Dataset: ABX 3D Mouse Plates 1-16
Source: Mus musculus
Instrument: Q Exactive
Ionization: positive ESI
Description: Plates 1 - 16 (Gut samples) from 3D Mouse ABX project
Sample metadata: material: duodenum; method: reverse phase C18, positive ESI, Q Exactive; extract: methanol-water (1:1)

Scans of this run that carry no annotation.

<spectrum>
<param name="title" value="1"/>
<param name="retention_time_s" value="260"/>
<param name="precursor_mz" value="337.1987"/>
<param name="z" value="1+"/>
<mz>103.929 117.063 143.832 209.133 227.144 319.242 337.199</mz>
<ab>0.02 0.02 0.02 0.15 0.10 0.09 1.00</ab>
</spectrum>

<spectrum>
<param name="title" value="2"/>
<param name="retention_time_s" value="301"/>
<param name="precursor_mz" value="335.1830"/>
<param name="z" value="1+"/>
<mz>93.070 102.007 147.136 335.183</mz>
<ab>0.03 0.03 0.03 1.00</ab>
</spectrum>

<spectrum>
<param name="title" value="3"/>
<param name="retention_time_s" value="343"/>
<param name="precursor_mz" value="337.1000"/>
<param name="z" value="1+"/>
<mz>65.056 67.055 79.055 93.070 95.086 104.107 107.864 209.132 224.766 227.143 265.264 319.241 337.105</mz>
<ab>0.04 0.04 0.05 0.07 0.05 0.10 0.05 0.09 0.05 0.07 0.05 0.05 1.00</ab>
</spectrum>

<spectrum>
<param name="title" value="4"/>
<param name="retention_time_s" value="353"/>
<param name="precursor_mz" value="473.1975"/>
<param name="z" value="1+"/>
<mz>136.931 154.942 172.953 190.963 192.957 210.968 228.979 246.990 319.194 320.198 337.205 338.208 399.162 413.178 417.173 455.187 456.188 473.198</mz>
<ab>0.08 0.26 0.41 0.13 0.03 0.26 0.28 0.04 0.38 0.02 0.37 0.03 0.05 0.02 0.02 0.33 0.03 1.00</ab>
</spectrum>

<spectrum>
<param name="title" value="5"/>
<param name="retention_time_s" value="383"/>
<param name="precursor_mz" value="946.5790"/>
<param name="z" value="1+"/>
<mz>62.060 72.081 84.081 86.097 155.011 245.032 266.285 267.289 284.294 289.328 364.263 420.287 421.292 438.299 439.302 463.827 891.943 925.056</mz>
<ab>0.03 0.03 0.05 0.07 0.10 0.02 1.00 0.10 0.40 0.02 0.04 0.21 0.04 0.52 0.03 0.03 0.02 0.03</ab>
</spectrum>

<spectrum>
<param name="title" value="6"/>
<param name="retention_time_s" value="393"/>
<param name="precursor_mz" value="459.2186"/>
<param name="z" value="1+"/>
<mz>136.931 154.942 172.952 179.990 190.963 199.200 210.968 211.977 228.978 248.869 303.841 312.225 441.207 459.218</mz>
<ab>0.09 0.39 0.88 0.02 0.24 0.02 0.05 0.03 0.05 0.02 0.02 0.03 0.34 1.00</ab>
</spectrum>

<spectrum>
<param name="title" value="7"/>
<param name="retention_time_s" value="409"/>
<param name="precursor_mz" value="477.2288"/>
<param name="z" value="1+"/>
<mz>85.029 136.931 137.000 154.942 155.010 172.953 190.963 192.957 210.968 214.963 228.979 246.989 341.238 403.193 421.203 459.217 477.230</mz>
<ab>0.03 0.13 0.03 0.42 0.04 0.81 0.24 0.05 0.38 0.02 0.45 0.09 0.07 0.04 0.08 0.12 1.00</ab>
</spectrum>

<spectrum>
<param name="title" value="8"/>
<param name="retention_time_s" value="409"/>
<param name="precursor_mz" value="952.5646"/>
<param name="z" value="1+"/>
<mz>81.070 86.096 95.086 120.966 145.998 164.009 195.003 335.167 341.306 443.253 461.265 462.270 471.245 503.185 504.307 505.310</mz>
<ab>0.02 0.03 0.02 0.14 0.06 0.03 0.12 0.06 0.30 0.26 1.00 0.07 0.12 0.07 0.68 0.07</ab>
</spectrum>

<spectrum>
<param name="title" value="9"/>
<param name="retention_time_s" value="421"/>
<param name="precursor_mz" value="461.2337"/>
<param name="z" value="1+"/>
<mz>136.931 154.942 172.953 185.844 190.963 210.968 228.979 231.980 304.249 435.139 443.225 450.099 461.237</mz>
<ab>0.11 0.41 1.00 0.04 0.23 0.07 0.08 0.05 0.05 0.06 0.27 0.06 0.94</ab>
</spectrum>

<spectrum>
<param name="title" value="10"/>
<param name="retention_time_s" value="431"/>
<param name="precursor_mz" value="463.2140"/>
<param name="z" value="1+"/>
<mz>154.943 155.011 168.958 172.953 178.027 186.968 204.979 210.970 224.984 228.979 242.995 313.205 390.320 407.187 432.257 445.203 449.198 463.212</mz>
<ab>0.06 0.03 0.29 0.10 0.03 1.00 0.31 0.05 0.28 0.05 0.23 0.04 0.03 0.06 0.03 0.04 0.24 0.10</ab>
</spectrum>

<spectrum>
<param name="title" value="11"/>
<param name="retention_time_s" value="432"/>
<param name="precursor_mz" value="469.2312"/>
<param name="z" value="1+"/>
<mz>62.982 75.920 106.920 124.938 156.964 253.028 401.042 437.204 469.230</mz>
<ab>0.34 0.06 0.07 0.13 0.46 0.08 0.09 0.80 1.00</ab>
</spectrum>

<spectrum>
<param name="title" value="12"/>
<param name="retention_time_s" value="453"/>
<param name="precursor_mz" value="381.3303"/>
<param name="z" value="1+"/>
<mz>105.125 118.935 129.048 145.043 303.781 330.820 334.986 381.330</mz>
<ab>0.03 0.03 0.17 0.27 0.04 0.04 0.04 1.00</ab>
</spectrum>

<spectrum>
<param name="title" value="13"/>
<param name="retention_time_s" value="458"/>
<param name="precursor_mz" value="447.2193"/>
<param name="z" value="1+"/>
<mz>92.881 98.984 101.932 134.982 141.861 155.011 156.803 168.958 183.042 186.968 204.979 313.274 365.150 424.410 433.205 447.219</mz>
<ab>0.05 0.29 0.04 0.05 0.04 0.78 0.04 0.22 0.80 1.00 0.32 0.07 0.05 0.05 0.09 0.08</ab>
</spectrum>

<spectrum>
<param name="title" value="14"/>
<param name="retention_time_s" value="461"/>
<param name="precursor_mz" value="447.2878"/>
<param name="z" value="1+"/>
<mz>98.984 155.011 168.957 183.042 186.968 204.979</mz>
<ab>0.36 0.92 0.09 1.00 0.41 0.16</ab>
</spectrum>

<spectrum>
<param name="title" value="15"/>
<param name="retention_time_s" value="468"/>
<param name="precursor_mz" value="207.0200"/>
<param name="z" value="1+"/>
<mz>115.964 116.972 133.975 156.991 165.114 165.991 184.002 202.940</mz>
<ab>1.00 0.05 0.34 0.04 0.03 0.06 0.13 0.03</ab>
</spectrum>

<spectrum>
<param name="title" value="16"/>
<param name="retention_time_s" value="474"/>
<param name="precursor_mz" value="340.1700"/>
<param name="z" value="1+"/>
<mz>132.996 144.996 159.012 169.033 171.011 172.991 176.986 185.028 187.006 191.001 192.003 201.022 203.001 205.017 227.037 231.032 241.053 340.167</mz>
<ab>0.14 0.16 0.18 0.13 0.20 0.20 0.45 0.13 0.33 1.00 0.17 0.16 0.13 0.33 0.26 0.13 0.18 0.13</ab>
</spectrum>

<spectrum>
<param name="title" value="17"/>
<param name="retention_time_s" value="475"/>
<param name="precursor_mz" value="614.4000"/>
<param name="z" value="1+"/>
<mz>55.935 72.938 90.948 165.972 173.998 238.066 255.069 256.075 275.073 277.089 278.097 289.090 291.105 295.099 330.127 332.142 334.159 335.162</mz>
<ab>0.11 0.07 0.04 0.07 0.04 0.08 0.07 0.04 0.13 0.17 0.14 0.04 0.08 0.09 0.03 0.18 1.00 0.14</ab>
</spectrum>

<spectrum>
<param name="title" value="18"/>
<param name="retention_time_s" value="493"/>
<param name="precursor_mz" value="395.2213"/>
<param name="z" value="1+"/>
<mz>116.972 116.984 131.001 145.016 158.996 167.037 170.994 173.011 174.990 177.006 185.011 187.027 189.006 199.027 203.022 313.168 331.178 349.190</mz>
<ab>0.43 0.29 0.25 0.24 0.36 0.19 0.23 0.66 0.87 0.53 0.24 0.20 0.92 0.19 0.30 0.42 1.00 0.55</ab>
</spectrum>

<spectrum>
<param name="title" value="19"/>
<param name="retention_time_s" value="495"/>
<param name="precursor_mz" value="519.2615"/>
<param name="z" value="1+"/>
<mz>79.003 104.107 184.074 519.261</mz>
<ab>0.05 0.39 0.26 1.00</ab>
</spectrum>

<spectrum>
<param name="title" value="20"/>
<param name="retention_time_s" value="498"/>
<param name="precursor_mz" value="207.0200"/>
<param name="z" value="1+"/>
<mz>115.964 116.972 133.975 156.991 165.991 184.002</mz>
<ab>1.00 0.05 0.33 0.04 0.07 0.10</ab>
</spectrum>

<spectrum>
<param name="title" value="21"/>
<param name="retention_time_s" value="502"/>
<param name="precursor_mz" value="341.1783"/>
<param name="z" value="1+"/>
<mz>71.086 131.001 132.996 147.011 171.012 172.991 174.990 176.986 183.048 187.007 189.006 191.002 197.063 201.022 203.021 205.018 215.038 219.035</mz>
<ab>0.05 0.06 0.23 0.06 0.06 0.10 0.07 0.54 0.10 0.50 0.18 1.00 0.08 0.23 0.07 0.39 0.07 0.06</ab>
</spectrum>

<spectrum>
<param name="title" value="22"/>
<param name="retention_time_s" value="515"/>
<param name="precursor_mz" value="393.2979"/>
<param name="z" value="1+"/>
<mz>144.843 184.074 224.023 237.030 264.269 393.299</mz>
<ab>0.06 0.14 0.06 0.07 0.11 1.00</ab>
</spectrum>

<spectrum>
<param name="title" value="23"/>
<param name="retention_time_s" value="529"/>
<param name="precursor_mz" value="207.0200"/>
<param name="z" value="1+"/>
<mz>115.964 116.972 133.975 156.991 165.114 165.991 184.002</mz>
<ab>1.00 0.05 0.37 0.04 0.04 0.06 0.11</ab>
</spectrum>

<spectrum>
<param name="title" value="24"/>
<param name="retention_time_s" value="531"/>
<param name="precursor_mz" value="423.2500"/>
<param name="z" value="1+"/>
<mz>116.972 116.985 145.016 158.995 167.037 173.011 174.990 177.006 181.053 185.011 187.027 189.006 191.021 203.021 341.200 359.210 377.220 395.231</mz>
<ab>0.40 0.25 0.24 0.36 0.23 0.51 0.81 0.57 0.31 0.29 0.24 1.00 0.22 0.37 0.49 0.87 0.35 0.20</ab>
</spectrum>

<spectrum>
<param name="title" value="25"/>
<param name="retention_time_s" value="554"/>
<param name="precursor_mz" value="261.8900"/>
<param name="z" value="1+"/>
<mz>54.074 57.070 58.066 59.049 68.081 143.061 254.026</mz>
<ab>0.65 0.80 0.63 1.00 0.70 0.80 0.91</ab>
</spectrum>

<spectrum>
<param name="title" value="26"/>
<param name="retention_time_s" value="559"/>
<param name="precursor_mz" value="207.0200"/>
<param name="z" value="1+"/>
<mz>113.964 115.964 116.972 133.975 156.991 165.114 165.991 184.002</mz>
<ab>0.02 1.00 0.05 0.38 0.04 0.04 0.07 0.11</ab>
</spectrum>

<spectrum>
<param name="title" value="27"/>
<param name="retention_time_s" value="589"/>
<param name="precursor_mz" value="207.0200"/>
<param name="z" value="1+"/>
<mz>115.964 116.972 133.975 148.087 156.991 165.114 165.991 184.002</mz>
<ab>1.00 0.05 0.32 0.02 0.02 0.07 0.05 0.12</ab>
</spectrum>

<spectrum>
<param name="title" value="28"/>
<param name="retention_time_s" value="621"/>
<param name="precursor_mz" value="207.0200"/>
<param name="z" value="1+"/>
<mz>58.930 65.025 75.915 115.057 115.964 116.972 124.087 133.975 148.086 165.114 165.991 184.002</mz>
<ab>0.03 0.03 0.03 0.03 1.00 0.05 0.05 0.40 0.03 0.12 0.04 0.07</ab>
</spectrum>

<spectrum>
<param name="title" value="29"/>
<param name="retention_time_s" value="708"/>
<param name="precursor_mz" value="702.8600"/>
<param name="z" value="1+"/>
<mz>64.978 90.977 145.088 158.964 184.074 226.952 362.928 454.224 550.220</mz>
<ab>0.04 0.33 0.04 0.39 0.26 1.00 0.09 0.05 0.05</ab>
</spectrum>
